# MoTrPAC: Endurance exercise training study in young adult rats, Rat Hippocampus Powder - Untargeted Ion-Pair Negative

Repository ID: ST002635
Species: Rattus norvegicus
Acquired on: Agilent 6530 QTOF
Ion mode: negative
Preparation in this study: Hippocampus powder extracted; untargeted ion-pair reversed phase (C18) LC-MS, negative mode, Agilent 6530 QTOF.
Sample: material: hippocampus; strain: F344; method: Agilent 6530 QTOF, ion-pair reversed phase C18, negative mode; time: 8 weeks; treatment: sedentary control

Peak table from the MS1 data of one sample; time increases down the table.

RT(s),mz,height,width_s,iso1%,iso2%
86,1008.275,3.5e3,4,-,-
86,1060.270,3.2e3,5,34,-
86,694.140,2.9e3,5,-,-
86,1050.321,2.7e3,4,-,-
86,889.237,2.3e3,5,41,-
86,617.148,2.2e3,5,-,-
86,1030.254,2.1e3,4,-,-
86,847.189,2.0e3,4,-,-
86,1191.338,2.0e3,4,-,-
86,748.215,1.9e3,4,-,-
86,1149.291,1.7e3,5,-,-
86,873.108,1.6e3,5,-,-
86,879.284,1.5e3,4,-,-
86,905.208,1.5e3,4,-,-
86,1092.367,1.2e3,4,-,-
86,1088.272,1.1e3,4,-,-
86,1010.197,1.1e3,5,-,-
87,1018.224,4.2e3,6,-,-
87,899.187,3.3e3,6,36,-
87,835.158,2.7e3,6,-,-
87,758.168,2.5e3,5,-,-
87,857.139,2.4e3,5,-,-
87,1056.174,2.4e3,5,-,-
87,1159.241,2.1e3,6,54,-
87,976.175,1.7e3,4,-,-
87,915.156,1.7e3,7,-,-
87,998.158,1.6e3,5,-,-
87,732.089,1.4e3,6,-,-
87,1102.316,1.2e3,4,-,-
87,921.168,1.2e3,5,-,-
87,1139.176,1.2e3,9,51,-
87,716.122,1.1e3,4,-,-
87,895.092,1.0e3,5,-,-
87,738.105,9.7e2,5,-,-
88,1040.204,2.7e3,6,37,-
88,982.992,2.2e3,31,-,-
88,774.141,1.9e3,6,-,-
88,1197.194,1.8e3,5,-,-
88,1181.222,1.8e3,6,-,-
88,1082.249,1.7e3,6,-,-
88,1014.123,1.5e3,5,-,-
88,1117.191,1.4e3,4,-,-
88,1078.160,1.2e3,5,-,-
88,800.214,1.2e3,8,-,-
88,1036.110,1.1e3,5,-,-
88,1062.184,1.1e3,6,-,-
88,1020.148,1.1e3,5,-,-
88,116.072,1.1e3,8,-,-
88,1096.123,1.0e3,9,-,-
89,506.145,2.1e3,10,-,-
89,1112.266,1.6e3,9,-,-
89,1134.247,1.1e3,9,-,-
89,937.139,9.5e2,9,-,-
90,1070.221,3.8e3,10,31,-
90,643.069,2.3e3,13,22,-
90,971.249,2.0e3,8,36,-
90,486.079,1.9e3,16,-,-
90,669.146,1.4e3,13,-,-
90,826.135,1.4e3,11,-,-
90,973.166,1.3e3,8,-,-
90,1114.183,1.3e3,13,-,-
90,989.135,1.2e3,13,-,-
90,910.139,1.1e3,14,59,-
90,1130.154,1.1e3,15,-,-
90,689.212,1.1e3,9,-,-
90,661.040,1.0e3,20,-,-
90,562.071,9.9e2,19,-,-
91,627.098,3.8e3,15,18,-
91,784.089,3.1e3,13,28,-
91,1066.125,3.1e3,12,-,-
91,1092.201,2.8e3,11,36,24
91,318.987,2.1e3,16,-,-
91,314.029,1.8e3,11,-,-
91,790.099,1.8e3,16,-,-
91,830.228,1.4e3,9,-,-
91,1106.075,1.3e3,15,-,-
91,965.057,1.1e3,16,-,-
91,1148.127,9.9e2,12,-,-
92,647.163,3.7e3,13,30,-
92,951.182,3.1e3,8,23,-
92,742.040,2.7e3,14,-,-
92,1072.137,2.6e3,14,-,-
92,810.165,1.9e3,12,-,-
92,1108.173,1.9e3,10,-,-
92,967.152,1.6e3,12,38,-
92,59.015,1.2e3,18,-,-
92,1051.947,9.3e2,26,-,-
93,303.013,4.3e3,18,-,-
93,704.088,4.1e3,16,24,14
93,1191.173,3.9e3,12,30,18
93,925.106,3.6e3,12,27,-
93,1088.107,2.7e3,15,-,-
93,1127.145,2.3e3,11,-,-
93,806.070,2.0e3,15,-,-
93,563.070,2.0e3,15,-,-
93,789.185,1.6e3,12,-,-
93,1071.225,1.2e3,11,-,-
93,502.052,1.2e3,12,-,-
94,909.136,4.3e3,14,-,-
94,78.960,4.1e3,18,-,-
94,746.135,3.1e3,13,-,-
94,1008.108,3.0e3,13,-,-
94,883.059,2.6e3,12,-,-
94,947.087,2.5e3,14,26,-
94,931.119,2.4e3,15,33,-
94,174.041,1.9e3,11,-,-
94,969.070,1.5e3,16,-,-
94,1084.091,1.4e3,10,-,-
94,802.056,1.3e3,12,-,-
94,943.076,1.2e3,13,-,-
94,824.040,1.2e3,14,-,-
94,665.053,1.1e3,16,-,-
94,923.007,1.1e3,18,-,-
95,986.127,4.1e3,9,30,-
95,1149.127,3.7e3,11,31,19
95,585.050,3.4e3,17,25,-
95,601.022,2.8e3,16,-,-
95,460.004,2.7e3,17,-,-
95,1165.098,2.4e3,11,49,-
95,1024.077,2.4e3,14,33,-
95,649.080,1.6e3,17,-,-
95,760.008,1.2e3,11,-,-
95,921.011,1.0e3,14,-,-
95,923.012,1.0e3,7,-,-
96,905.041,2.8e3,12,23,-
96,1046.059,2.8e3,13,27,-
96,1187.077,2.5e3,13,-,-
96,764.023,2.3e3,16,30,-
96,1062.027,1.2e3,12,-,-
96,781.989,1.1e3,14,-,-
96,1104.083,1.0e3,14,-,-
97,867.089,4.1e3,14,-,-
97,726.070,3.8e3,14,-,-
97,889.071,2.3e3,13,-,-
97,1171.106,2.1e3,12,34,-
97,607.032,1.9e3,11,-,-
97,901.027,1.2e3,8,-,-
97,925.004,1.1e3,7,-,-
97,963.059,9.9e2,15,-,-
97,1128.143,9.9e2,14,-,-
97,1193.095,9.3e2,15,-,-
98,748.053,2.5e3,13,-,-
98,239.938,2.2e3,16,-,-
98,1030.090,1.9e3,15,-,-
98,1052.071,1.5e3,9,-,-
98,770.034,1.4e3,14,-,-
98,1064.026,1.3e3,9,-,-
98,618.988,1.1e3,15,-,-
98,1128.058,9.9e2,14,-,-
99,1068.042,2.3e3,12,-,-
99,383.097,1.8e3,11,-,-
99,1110.089,1.8e3,15,32,-
99,481.987,1.5e3,19,-,-
99,911.054,1.4e3,11,-,-
99,1090.024,1.4e3,10,-,-
99,1084.010,1.2e3,14,-,-
99,942.993,9.8e2,16,-,-
100,466.014,2.1e3,16,-,-
100,786.004,2.1e3,9,-,-
100,927.023,1.6e3,12,-,-
100,1105.990,1.2e3,9,-,-
100,1094.119,1.2e3,20,-,-
100,940.000,1.1e3,38,38,-
100,542.001,1.0e3,7,-,-
100,384.088,9.2e2,15,-,-
101,623.003,2.6e3,18,-,-
101,982.020,1.8e3,39,-,-
101,949.005,1.4e3,12,-,-
101,801.976,1.2e3,9,-,-
101,807.987,9.6e2,7,-,-
101,503.965,9.3e2,7,-,-
102,828.052,1.3e3,15,-,-
102,644.986,1.2e3,18,-,-
104,243.063,1.7e3,11,-,-
105,111.020,1.9e3,10,-,-
107,319.076,1.3e3,7,-,-
107,194.906,1.1e3,33,-,-
108,117.929,1.8e3,15,-,-
108,148.044,1.7e3,6,-,-
108,483.991,1.2e3,6,-,-
108,563.993,1.2e3,17,-,-
109,114.935,1.2e3,11,-,-
110,230.047,2.2e3,10,-,-
110,488.014,1.2e3,6,-,-
110,481.992,1.1e3,14,-,-
110,581.968,1.0e3,6,-,-
111,565.995,1.1e3,12,-,-
111,645.997,1.0e3,10,-,-
112,132.923,9.8e2,5,-,-
112,641.978,9.6e2,15,-,-
112,306.033,9.2e2,12,-,-
113,141.017,3.4e3,11,-,-
113,463.013,2.0e3,24,-,-
113,474.969,1.6e3,26,-,-
113,374.991,1.2e3,15,-,-
114,556.971,2.1e3,18,-,-
114,401.988,1.2e3,23,-,-
114,388.036,1.0e3,12,-,-
114,554.974,9.4e2,8,-,-
115,217.004,2.0e3,21,-,-
115,158.939,1.3e3,16,-,-
115,598.958,1.2e3,8,-,-
115,505.002,9.3e2,20,-,-
116,562.987,1.2e3,16,-,-
117,299.006,1.2e3,16,-,-
118,135.032,4.5e3,12,-,-
118,538.999,1.3e3,13,-,-
120,1079.942,1.2e3,21,51,-
120,220.009,9.8e2,13,-,-
120,558.967,9.5e2,17,-,-
120,59.015,9.4e2,18,-,-
121,293.052,1.5e3,8,-,-
121,496.977,1.4e3,11,-,-
121,508.937,1.0e3,11,-,-
122,234.957,2.0e3,11,-,-
122,479.006,1.8e3,8,-,-
122,234.973,1.6e3,16,-,-
122,414.979,1.4e3,6,-,-
122,561.003,1.2e3,11,-,-
122,408.961,1.0e3,5,-,-
123,397.007,3.3e3,10,-,-
123,592.941,1.3e3,7,-,-
123,451.040,1.2e3,7,-,-
123,590.948,1.2e3,11,-,-
123,321.018,1.2e3,12,-,-
123,672.951,1.1e3,6,-,-
123,554.992,1.0e3,8,-,-
123,492.958,1.0e3,8,-,-
123,957.969,9.8e2,35,-,-
123,627.018,9.5e2,11,-,-
124,638.974,2.0e3,18,-,-
124,381.010,1.4e3,31,-,-
124,533.040,9.8e2,8,-,-
124,674.940,9.8e2,11,-,-
125,480.985,1.9e3,25,-,-
125,621.004,1.8e3,12,-,-
125,456.998,1.3e3,30,-,-
125,656.955,1.2e3,7,-,-
126,720.980,1.1e3,18,-,-
130,530.185,1.5e3,9,-,-
131,180.067,3.6e3,8,-,-
131,333.143,2.0e3,8,-,-
131,459.118,1.4e3,7,-,-
131,132.924,9.3e2,8,-,-
132,250.951,1.8e3,9,-,-
132,568.225,1.7e3,5,-,-
132,497.151,1.4e3,9,-,-
132,562.204,1.4e3,10,-,-
132,480.202,1.3e3,7,-,-
132,509.104,1.2e3,6,-,-
133,409.130,2.3e3,10,-,-
133,486.221,2.3e3,5,-,-
133,491.133,2.2e3,10,-,-
133,573.135,9.9e2,9,-,-
134,415.147,1.5e3,10,-,-
134,612.192,1.2e3,10,-,-
135,452.083,3.0e3,21,-,-
135,687.163,1.3e3,13,-,-
136,130.945,2.5e3,37,-,-
136,681.140,1.4e3,16,-,-
136,376.097,1.2e3,5,-,-
136,538.997,1.2e3,4,-,-
137,610.070,1.6e3,11,-,-
137,540.104,1.3e3,9,-,-
137,634.059,1.2e3,24,-,-
137,554.056,1.1e3,16,-,-
138,552.058,2.0e3,23,-,-
138,556.971,1.3e3,4,-,-
139,616.091,1.5e3,14,-,-
139,692.071,1.4e3,11,-,-
139,528.069,1.2e3,27,-,-
139,625.129,1.1e3,19,-,-
139,547.147,1.0e3,14,-,-
139,719.091,9.5e2,9,-,-
140,611.180,1.9e3,4,-,-
140,617.111,1.9e3,10,46,-
140,494.109,1.9e3,14,-,-
140,458.102,1.4e3,27,-,-
140,629.152,1.3e3,24,-,-
140,770.188,1.1e3,8,-,-
140,706.146,1.1e3,9,-,-
141,447.172,3.2e3,10,-,-
141,523.156,3.0e3,13,-,-
141,424.136,2.2e3,9,-,-
141,529.176,2.2e3,21,-,-
141,212.090,2.1e3,17,-,-
141,459.125,1.9e3,9,-,-
141,676.232,1.7e3,12,-,-
141,618.221,1.4e3,7,-,-
141,454.214,1.4e3,6,-,-
141,696.206,1.3e3,6,-,-
141,765.277,1.2e3,6,-,-
141,569.187,1.2e3,6,-,-
141,707.200,1.1e3,9,-,-
141,479.147,1.1e3,7,-,-
141,724.157,1.1e3,6,-,-
141,682.252,1.1e3,16,-,-
141,371.188,9.3e2,7,-,-
142,518.246,4.3e3,7,-,-
142,512.227,4.0e3,7,-,-
142,430.224,3.4e3,8,-,-
142,441.153,3.4e3,11,-,-
142,472.125,2.9e3,12,-,-
142,430.077,2.6e3,13,-,-
142,696.275,2.5e3,7,44,-
142,541.129,2.4e3,12,-,-
142,442.262,2.3e3,7,-,-
142,671.323,2.1e3,7,-,-
142,595.340,1.9e3,6,-,-
142,720.267,1.9e3,7,-,-
142,360.999,1.7e3,14,-,-
142,649.192,1.7e3,9,-,-
142,708.312,1.6e3,8,-,-
142,705.131,1.6e3,12,-,-
142,694.211,1.6e3,8,-,-
142,778.279,1.5e3,7,-,-
142,571.198,1.5e3,5,-,-
142,665.162,1.2e3,9,-,-
142,689.293,1.1e3,5,-,-
142,535.107,1.1e3,15,-,-
142,423.082,1.1e3,7,-,-
142,614.199,1.1e3,4,-,-
142,607.290,1.1e3,6,-,-
142,719.258,1.0e3,8,-,-
143,359.150,3.3e3,9,-,-
143,289.185,3.1e3,7,-,-
143,365.169,3.0e3,11,-,-
143,583.301,2.9e3,6,-,-
143,589.319,2.8e3,7,-,-
143,600.250,2.6e3,9,-,-
143,555.236,2.5e3,9,-,-
143,612.201,2.4e3,7,-,-
143,536.219,2.4e3,6,-,-
143,558.163,2.3e3,7,-,-
143,714.246,2.2e3,7,45,45
143,567.190,2.2e3,9,-,-
143,665.303,2.1e3,7,-,-
143,563.169,1.9e3,7,-,-
143,448.194,1.8e3,6,-,-
143,796.249,1.7e3,6,-,-
143,490.097,1.6e3,13,-,-
143,645.169,1.5e3,6,-,-
143,132.924,1.5e3,12,-,-
143,776.207,1.5e3,6,-,-
143,524.265,1.5e3,7,-,-
143,560.147,1.5e3,16,-,-
143,747.306,1.5e3,7,-,-
143,576.161,1.4e3,7,-,-
143,849.352,1.4e3,4,-,-
143,588.212,1.4e3,4,-,-
143,718.253,1.3e3,5,-,-
143,599.140,1.3e3,18,-,-
143,637.237,1.2e3,9,-,-
143,753.326,1.2e3,8,-,-
143,465.147,1.2e3,5,-,-
143,713.221,1.1e3,10,-,-
143,539.132,1.1e3,9,-,-
143,606.182,9.8e2,6,-,-
144,561.171,3.7e3,9,-,-
144,702.293,2.9e3,9,-,-
144,130.088,2.8e3,11,-,-
144,509.114,2.3e3,12,-,-
144,530.197,2.2e3,5,-,-
144,623.131,2.1e3,20,-,-
144,662.188,2.0e3,12,-,-
144,543.198,1.7e3,8,-,-
144,215.065,1.6e3,6,-,-
144,288.076,1.4e3,27,-,-
144,432.072,1.2e3,9,-,-
144,570.142,1.1e3,9,-,-
144,878.255,1.0e3,7,-,-
144,670.214,1.0e3,11,-,-
144,583.151,1.0e3,7,-,-
144,523.059,9.9e2,4,-,-
144,815.260,9.9e2,6,-,-
145,625.201,3.8e3,10,32,-
145,594.229,3.2e3,9,27,-
145,402.159,3.2e3,9,-,-
145,643.174,2.7e3,10,-,-
145,605.159,2.0e3,23,-,-
145,725.176,1.4e3,10,-,-
145,588.112,1.4e3,8,-,-
145,621.128,1.2e3,10,-,-
145,612.046,1.2e3,12,-,-
145,700.225,1.2e3,9,-,-
145,514.078,1.1e3,13,-,-
145,646.176,1.1e3,6,-,-
145,676.135,1.1e3,6,-,-
145,696.127,1.1e3,10,-,-
145,543.127,1.0e3,11,-,-
145,651.190,1.0e3,10,-,-
146,478.142,3.8e3,12,-,-
146,359.003,3.3e3,15,-,-
146,631.219,3.1e3,10,23,-
146,512.080,2.3e3,13,-,-
146,647.180,1.8e3,10,-,-
146,470.055,1.8e3,21,-,-
146,370.080,1.8e3,21,-,-
146,536.059,1.6e3,13,-,-
146,99.926,1.6e3,35,-,-
